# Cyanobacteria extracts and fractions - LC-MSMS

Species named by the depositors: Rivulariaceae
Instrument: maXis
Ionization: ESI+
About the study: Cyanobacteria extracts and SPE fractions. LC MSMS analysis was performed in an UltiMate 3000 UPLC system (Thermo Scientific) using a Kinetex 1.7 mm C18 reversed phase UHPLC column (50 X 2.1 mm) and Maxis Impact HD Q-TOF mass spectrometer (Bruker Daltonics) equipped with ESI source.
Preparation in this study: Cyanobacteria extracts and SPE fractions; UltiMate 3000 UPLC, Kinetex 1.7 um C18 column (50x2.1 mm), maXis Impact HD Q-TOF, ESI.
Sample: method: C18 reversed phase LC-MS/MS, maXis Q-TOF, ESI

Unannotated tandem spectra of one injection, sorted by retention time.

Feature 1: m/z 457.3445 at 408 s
194.916[9%]|245.055[5%]|264.255[4%]|311.140[5%]|324.879[11%]|331.207[6%]|457.345[100%]

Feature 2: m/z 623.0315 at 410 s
269.923[4%]|289.931[4%]|331.944[10%]|351.949[8%]|353.949[4%]|393.963[19%]|395.960[4%]|413.969[11%]|415.965[12%]|455.983[15%]|457.978[5%]|475.988[18%]|477.985[34%]|540.004[78%]|541.007[10%]|558.015[25%]|559.019[4%]|623.032[100%]

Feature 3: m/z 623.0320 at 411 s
289.931[6%]|331.944[13%]|351.951[8%]|353.946[4%]|373.954[4%]|393.964[20%]|395.958[4%]|413.970[11%]|415.966[12%]|455.982[17%]|457.978[6%]|475.990[22%]|477.985[30%]|478.984[4%]|540.004[86%]|541.007[10%]|558.016[30%]|623.032[100%]

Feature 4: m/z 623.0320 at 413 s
289.931[6%]|331.944[9%]|333.938[4%]|351.955[6%]|353.949[5%]|393.963[19%]|413.969[12%]|415.966[16%]|455.983[17%]|457.976[5%]|475.989[20%]|477.985[32%]|478.986[5%]|540.004[89%]|541.006[9%]|558.015[29%]|559.017[4%]|623.032[100%]

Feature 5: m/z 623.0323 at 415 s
289.930[5%]|331.942[11%]|351.951[8%]|353.946[5%]|393.963[19%]|395.958[4%]|413.972[12%]|415.967[12%]|455.983[16%]|457.979[4%]|475.988[17%]|477.985[33%]|540.004[86%]|541.008[9%]|558.015[28%]|559.019[4%]|623.032[100%]

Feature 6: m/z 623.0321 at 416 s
289.932[5%]|329.948[4%]|331.944[9%]|351.952[7%]|353.948[5%]|393.963[19%]|395.956[4%]|413.970[12%]|415.966[12%]|455.983[17%]|457.976[4%]|475.991[18%]|477.985[29%]|478.988[4%]|540.004[88%]|541.009[10%]|558.016[26%]|623.032[100%]

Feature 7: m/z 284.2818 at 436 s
102.063[10%]|116.079[7%]|240.252[16%]|241.260[5%]|284.282[100%]

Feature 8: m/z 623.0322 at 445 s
289.931[5%]|290.915[4%]|329.947[4%]|331.944[8%]|351.951[8%]|391.970[4%]|393.963[20%]|413.970[12%]|415.964[12%]|455.984[16%]|457.980[4%]|475.989[20%]|477.985[32%]|540.003[86%]|541.006[10%]|558.017[25%]|623.031[100%]

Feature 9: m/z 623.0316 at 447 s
287.934[4%]|289.932[5%]|331.943[8%]|351.952[7%]|353.948[4%]|373.954[4%]|393.962[19%]|413.970[11%]|415.966[10%]|455.982[14%]|457.976[5%]|475.990[18%]|477.984[32%]|478.980[4%]|540.004[82%]|541.007[10%]|558.014[26%]|623.032[100%]

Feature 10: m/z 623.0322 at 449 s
289.930[5%]|331.942[7%]|351.953[7%]|393.963[16%]|395.959[4%]|413.970[13%]|415.966[11%]|455.981[16%]|457.978[4%]|475.988[17%]|477.986[31%]|478.988[3%]|540.003[81%]|541.008[9%]|558.016[23%]|623.031[100%]

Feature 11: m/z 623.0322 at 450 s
125.966[4%]|289.932[6%]|290.916[4%]|329.947[4%]|331.944[11%]|351.950[7%]|393.964[19%]|413.970[11%]|415.966[13%]|455.983[16%]|457.978[5%]|475.989[22%]|477.987[31%]|540.004[88%]|541.007[10%]|558.016[31%]|559.018[5%]|623.032[100%]

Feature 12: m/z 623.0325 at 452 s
289.929[4%]|331.944[8%]|351.952[5%]|353.949[4%]|393.963[19%]|395.959[5%]|413.970[11%]|415.966[12%]|455.980[15%]|457.978[6%]|475.989[15%]|477.984[30%]|478.984[5%]|540.004[84%]|541.007[10%]|558.016[25%]|559.021[4%]|623.031[100%]

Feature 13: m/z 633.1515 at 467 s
158.941[1%]|184.869[3%]|226.863[2%]|226.935[2%]|242.835[1%]|243.828[1%]|268.803[2%]|300.056[1%]|329.232[2%]|357.061[2%]|633.152[100%]

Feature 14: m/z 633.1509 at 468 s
223.043[1%]|299.050[1%]|301.049[1%]|355.064[1%]|356.055[1%]|357.060[1%]|358.060[1%]|633.151[100%]

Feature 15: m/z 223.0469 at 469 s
73.014[7%]|132.993[5%]|151.007[4%]|155.954[5%]|162.948[6%]|169.012[6%]|190.982[81%]|191.982[5%]|192.979[5%]|194.976[4%]|207.015[57%]|208.017[11%]|208.995[100%]|209.994[17%]|210.994[11%]

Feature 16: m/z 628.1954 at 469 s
149.021[7%]|167.033[6%]|223.046[50%]|225.026[28%]|266.984[11%]|281.037[9%]|284.997[33%]|299.051[41%]|300.050[10%]|341.009[10%]|355.061[100%]|356.062[29%]|357.057[15%]|359.020[23%]|361.018[6%]|371.095[17%]|373.090[9%]|429.084[9%]

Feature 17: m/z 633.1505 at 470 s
158.943[1%]|184.870[1%]|223.046[1%]|224.047[1%]|225.044[1%]|226.861[1%]|281.035[1%]|284.997[1%]|286.995[1%]|299.046[1%]|301.050[1%]|355.062[1%]|356.063[1%]|357.061[1%]|361.019[1%]|633.150[100%]

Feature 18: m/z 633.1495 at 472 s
167.037[2%]|184.870[6%]|216.910[2%]|226.857[2%]|242.834[2%]|284.800[2%]|285.799[2%]|346.787[2%]|355.058[2%]|362.840[2%]|371.088[2%]|633.149[100%]

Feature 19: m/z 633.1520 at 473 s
90.948[3%]|184.868[7%]|184.968[2%]|226.869[3%]|226.934[3%]|294.854[4%]|301.048[2%]|346.776[3%]|381.789[2%]|633.150[100%]

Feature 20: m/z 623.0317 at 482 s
289.932[6%]|331.943[10%]|333.940[4%]|351.951[7%]|353.947[5%]|393.963[16%]|395.957[5%]|413.970[12%]|415.965[12%]|455.982[14%]|457.978[4%]|475.991[16%]|477.985[30%]|540.004[81%]|541.007[9%]|558.014[26%]|559.017[4%]|623.031[100%]

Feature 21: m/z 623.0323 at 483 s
269.924[3%]|289.931[4%]|331.944[10%]|351.952[7%]|373.958[4%]|393.964[18%]|413.971[12%]|415.966[9%]|455.982[15%]|457.980[4%]|475.990[16%]|477.986[29%]|540.004[77%]|541.004[8%]|558.015[25%]|623.033[100%]

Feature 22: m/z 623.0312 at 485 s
289.931[5%]|291.928[4%]|311.937[4%]|331.944[9%]|351.952[7%]|353.945[4%]|393.962[17%]|413.971[13%]|415.967[12%]|455.982[14%]|457.976[5%]|475.989[20%]|477.986[32%]|540.003[81%]|541.006[9%]|558.015[27%]|559.017[4%]|623.031[100%]

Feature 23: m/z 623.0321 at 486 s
269.925[5%]|289.931[6%]|291.924[4%]|331.944[13%]|351.949[8%]|353.944[4%]|393.963[20%]|413.968[12%]|415.965[11%]|455.983[14%]|457.978[5%]|475.988[23%]|477.985[33%]|478.982[5%]|540.004[88%]|541.006[12%]|558.015[26%]|623.032[100%]

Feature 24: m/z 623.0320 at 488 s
289.929[7%]|331.943[9%]|351.952[7%]|353.948[5%]|373.953[5%]|393.963[23%]|395.956[4%]|413.969[13%]|415.965[13%]|455.983[19%]|457.977[6%]|475.989[22%]|477.985[33%]|478.982[5%]|540.003[89%]|541.004[9%]|558.013[31%]|623.030[100%]

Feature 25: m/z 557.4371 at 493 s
82.913[5%]|107.938[4%]|140.048[5%]|158.944[5%]|184.870[29%]|216.908[5%]|226.936[6%]|284.804[16%]|342.765[5%]|352.786[7%]|557.439[100%]

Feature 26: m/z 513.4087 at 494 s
184.870[17%]|242.826[2%]|251.062[2%]|252.864[3%]|256.247[9%]|284.804[2%]|286.977[2%]|513.409[100%]

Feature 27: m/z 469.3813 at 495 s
162.888[3%]|184.868[5%]|200.932[2%]|226.864[2%]|284.802[10%]|322.780[1%]|469.382[100%]

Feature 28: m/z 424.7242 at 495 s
90.948[48%]|184.868[100%]|242.835[22%]|382.766[22%]

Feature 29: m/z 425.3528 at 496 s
90.948[4%]|182.872[4%]|184.869[19%]|185.870[4%]|242.832[6%]|295.146[3%]|367.184[6%]|425.353[100%]

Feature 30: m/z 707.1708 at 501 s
80.921[1%]|184.870[1%]|200.933[1%]|223.045[1%]|225.044[1%]|284.994[1%]|299.048[1%]|300.052[1%]|343.002[1%]|355.061[1%]|356.063[1%]|357.058[2%]|360.021[1%]|372.096[1%]|373.088[1%]|431.081[1%]|446.713[1%]|707.171[100%]

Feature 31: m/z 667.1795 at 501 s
147.044[14%]|149.022[14%]|167.036[18%]|221.069[19%]|225.027[32%]|239.080[23%]|281.039[8%]|284.997[16%]|299.051[19%]|341.009[32%]|342.010[12%]|355.062[21%]|356.062[16%]|359.020[100%]|360.022[34%]|361.017[21%]|429.082[26%]|622.029[18%]

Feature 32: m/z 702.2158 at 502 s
223.047[48%]|224.047[9%]|225.024[15%]|281.038[10%]|284.997[28%]|299.049[51%]|300.050[12%]|341.008[15%]|355.061[100%]|356.062[42%]|357.060[20%]|359.019[44%]|360.021[12%]|361.018[10%]|371.091[28%]|372.093[15%]|429.081[25%]|430.081[12%]

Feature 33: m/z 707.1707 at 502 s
73.015[1%]|184.871[1%]|223.047[1%]|224.045[1%]|286.995[1%]|299.049[1%]|301.050[1%]|355.060[2%]|356.063[1%]|357.060[2%]|359.020[1%]|360.020[1%]|361.017[1%]|373.094[1%]|707.170[100%]

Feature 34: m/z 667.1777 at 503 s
73.015[16%]|149.023[13%]|167.035[26%]|225.027[23%]|239.078[25%]|284.802[23%]|284.997[24%]|299.049[21%]|341.009[42%]|342.007[13%]|355.062[29%]|356.059[19%]|359.019[100%]|360.019[33%]|361.020[21%]|429.085[26%]|430.088[12%]|622.035[24%]

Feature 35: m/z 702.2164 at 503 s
184.869[14%]|223.046[39%]|224.046[12%]|225.029[12%]|226.931[14%]|281.042[11%]|284.798[19%]|284.995[26%]|297.072[16%]|299.046[28%]|300.049[19%]|341.011[15%]|355.063[100%]|356.061[36%]|357.057[13%]|359.020[21%]|371.091[34%]|429.085[18%]

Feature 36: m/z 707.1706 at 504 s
174.014[2%]|184.867[9%]|189.038[2%]|200.937[6%]|216.904[2%]|284.802[7%]|342.766[2%]|344.781[2%]|357.052[3%]|358.062[2%]|446.704[2%]|607.375[2%]|707.171[100%]

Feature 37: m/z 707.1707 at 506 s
184.871[8%]|200.933[9%]|269.854[3%]|284.798[9%]|320.850[4%]|342.765[5%]|346.779[7%]|355.063[4%]|400.988[4%]|430.783[4%]|446.713[8%]|447.703[6%]|707.171[100%]

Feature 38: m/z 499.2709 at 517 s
80.919[6%]|90.947[6%]|158.952[4%]|162.887[5%]|162.974[3%]|184.869[28%]|226.864[4%]|226.933[5%]|227.947[3%]|252.861[6%]|284.802[15%]|285.802[6%]|346.782[4%]|497.378[6%]|499.271[100%]

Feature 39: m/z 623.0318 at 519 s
289.931[5%]|290.914[3%]|311.936[4%]|329.948[4%]|331.944[9%]|351.950[9%]|393.963[19%]|395.956[4%]|413.970[14%]|415.966[12%]|455.982[14%]|457.978[6%]|475.989[20%]|477.984[30%]|540.004[81%]|541.007[11%]|558.014[26%]|623.032[100%]

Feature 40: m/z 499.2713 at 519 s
158.940[7%]|184.869[12%]|226.939[3%]|242.813[3%]|252.858[6%]|284.798[5%]|285.800[4%]|346.777[5%]|497.361[3%]|499.272[100%]

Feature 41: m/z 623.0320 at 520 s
287.936[4%]|289.931[7%]|290.914[4%]|331.943[9%]|351.951[7%]|352.936[4%]|393.964[17%]|395.958[4%]|413.970[12%]|415.965[12%]|455.982[12%]|457.976[5%]|475.990[17%]|477.985[28%]|540.004[83%]|541.006[9%]|558.014[27%]|623.031[100%]

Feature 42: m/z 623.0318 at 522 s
287.935[5%]|289.932[6%]|329.948[5%]|331.942[8%]|351.952[10%]|353.946[5%]|373.957[6%]|393.963[17%]|413.971[13%]|415.965[11%]|455.983[15%]|457.979[6%]|475.990[17%]|477.986[30%]|540.005[82%]|541.006[10%]|558.014[24%]|623.033[100%]

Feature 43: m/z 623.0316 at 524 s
289.933[6%]|290.915[5%]|291.926[4%]|331.943[9%]|351.950[7%]|353.947[5%]|393.964[19%]|413.971[13%]|415.966[11%]|455.982[18%]|457.978[5%]|475.988[22%]|477.986[38%]|540.004[93%]|541.007[11%]|558.016[31%]|559.018[4%]|623.031[100%]

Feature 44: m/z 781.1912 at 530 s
73.014[1%]|184.868[2%]|216.911[1%]|224.049[1%]|284.800[3%]|299.048[2%]|355.060[2%]|356.059[4%]|357.060[4%]|359.022[1%]|361.013[1%]|371.091[2%]|372.092[1%]|373.088[1%]|430.083[1%]|446.709[1%]|546.646[1%]|781.191[100%]

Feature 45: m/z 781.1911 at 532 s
223.047[2%]|281.040[1%]|284.800[1%]|284.996[1%]|299.050[2%]|300.051[1%]|301.049[1%]|355.060[3%]|356.061[3%]|357.058[4%]|358.061[1%]|359.019[2%]|360.019[1%]|361.018[2%]|372.091[1%]|373.088[1%]|431.083[1%]|781.191[100%]

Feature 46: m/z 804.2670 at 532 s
184.872[10%]|223.047[10%]|226.937[11%]|285.027[13%]|355.059[12%]|359.048[65%]|360.049[17%]|361.047[16%]|371.095[11%]|372.093[8%]|467.099[100%]|468.098[23%]|469.090[21%]|470.095[9%]|541.119[90%]|542.117[47%]|543.116[52%]|544.118[18%]

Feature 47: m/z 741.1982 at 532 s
147.042[14%]|149.022[32%]|167.033[26%]|221.066[13%]|225.025[15%]|239.079[23%]|281.039[28%]|284.998[13%]|299.050[100%]|300.049[19%]|301.048[12%]|341.010[15%]|355.060[19%]|359.019[55%]|360.019[17%]|361.018[14%]|415.030[27%]|416.026[12%]

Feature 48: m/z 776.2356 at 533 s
223.046[39%]|224.048[13%]|225.029[10%]|281.036[11%]|284.997[28%]|299.050[43%]|300.050[11%]|341.008[9%]|355.061[100%]|356.061[48%]|357.060[22%]|359.019[36%]|360.020[18%]|371.093[39%]|372.094[11%]|373.089[11%]|429.080[29%]|445.108[10%]

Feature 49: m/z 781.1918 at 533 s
91.026[2%]|184.867[2%]|190.887[1%]|226.939[3%]|284.799[2%]|284.991[2%]|285.804[2%]|286.997[2%]|299.050[2%]|300.050[2%]|301.049[2%]|342.765[4%]|355.061[6%]|356.060[3%]|357.061[3%]|373.093[2%]|429.091[2%]|781.193[100%]

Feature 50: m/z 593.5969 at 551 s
184.871[7%]|309.315[22%]|310.299[100%]|311.302[22%]|312.310[4%]|327.326[31%]|328.330[12%]|593.597[6%]

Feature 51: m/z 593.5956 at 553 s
284.804[5%]|309.315[16%]|310.300[100%]|311.302[32%]|327.326[30%]|328.329[7%]|593.602[5%]

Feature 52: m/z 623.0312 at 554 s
269.921[5%]|284.803[5%]|287.932[5%]|289.931[5%]|331.943[9%]|351.949[9%]|373.955[5%]|393.963[20%]|413.971[16%]|415.968[9%]|455.982[21%]|457.978[7%]|475.991[16%]|477.986[29%]|540.004[95%]|541.005[14%]|558.015[29%]|623.032[100%]

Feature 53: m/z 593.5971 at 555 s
90.948[7%]|309.318[21%]|310.299[100%]|311.302[25%]|327.328[27%]|328.328[4%]|593.596[8%]

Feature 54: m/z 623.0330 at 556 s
284.800[6%]|289.930[6%]|329.946[5%]|331.944[10%]|351.949[10%]|353.947[6%]|393.963[18%]|413.970[13%]|415.967[12%]|455.984[22%]|457.978[7%]|475.987[27%]|477.985[35%]|540.004[99%]|541.006[13%]|558.015[34%]|559.023[6%]|623.032[100%]

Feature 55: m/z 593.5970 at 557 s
184.871[5%]|309.315[16%]|310.299[100%]|311.301[22%]|312.303[4%]|327.327[22%]|328.328[6%]|593.599[6%]

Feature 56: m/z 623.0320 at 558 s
125.966[5%]|289.930[5%]|290.915[5%]|331.941[9%]|351.949[7%]|353.948[5%]|393.965[19%]|413.971[13%]|415.964[16%]|455.985[24%]|457.978[6%]|475.990[20%]|477.985[37%]|540.004[89%]|541.011[9%]|558.014[28%]|559.021[5%]|623.033[100%]

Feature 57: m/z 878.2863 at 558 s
158.941[12%]|226.933[9%]|285.028[9%]|355.065[16%]|356.058[11%]|359.046[44%]|360.047[13%]|433.070[33%]|434.076[9%]|435.064[11%]|467.094[45%]|468.100[19%]|469.102[9%]|541.123[100%]|542.120[49%]|543.117[22%]|545.123[8%]|615.136[10%]

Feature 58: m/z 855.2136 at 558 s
223.048[4%]|225.032[3%]|299.050[6%]|301.048[2%]|355.059[13%]|356.059[8%]|357.060[8%]|358.060[3%]|359.019[7%]|361.014[3%]|371.093[6%]|372.091[5%]|373.088[4%]|429.086[3%]|430.086[3%]|431.076[3%]|447.112[3%]|855.211[100%]

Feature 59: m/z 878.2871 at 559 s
355.061[12%]|356.060[6%]|359.047[31%]|360.043[5%]|361.049[8%]|429.091[5%]|433.070[29%]|434.066[12%]|467.098[30%]|468.098[17%]|469.094[13%]|541.118[100%]|542.118[36%]|543.117[34%]|544.119[7%]|615.137[13%]|616.132[5%]|617.136[5%]

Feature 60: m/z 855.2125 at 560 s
223.049[2%]|281.035[2%]|284.999[2%]|285.999[2%]|299.049[5%]|300.051[3%]|301.047[5%]|355.060[12%]|356.060[11%]|357.059[10%]|358.059[3%]|359.018[5%]|361.017[3%]|371.092[5%]|372.095[2%]|373.089[4%]|431.080[3%]|855.211[100%]
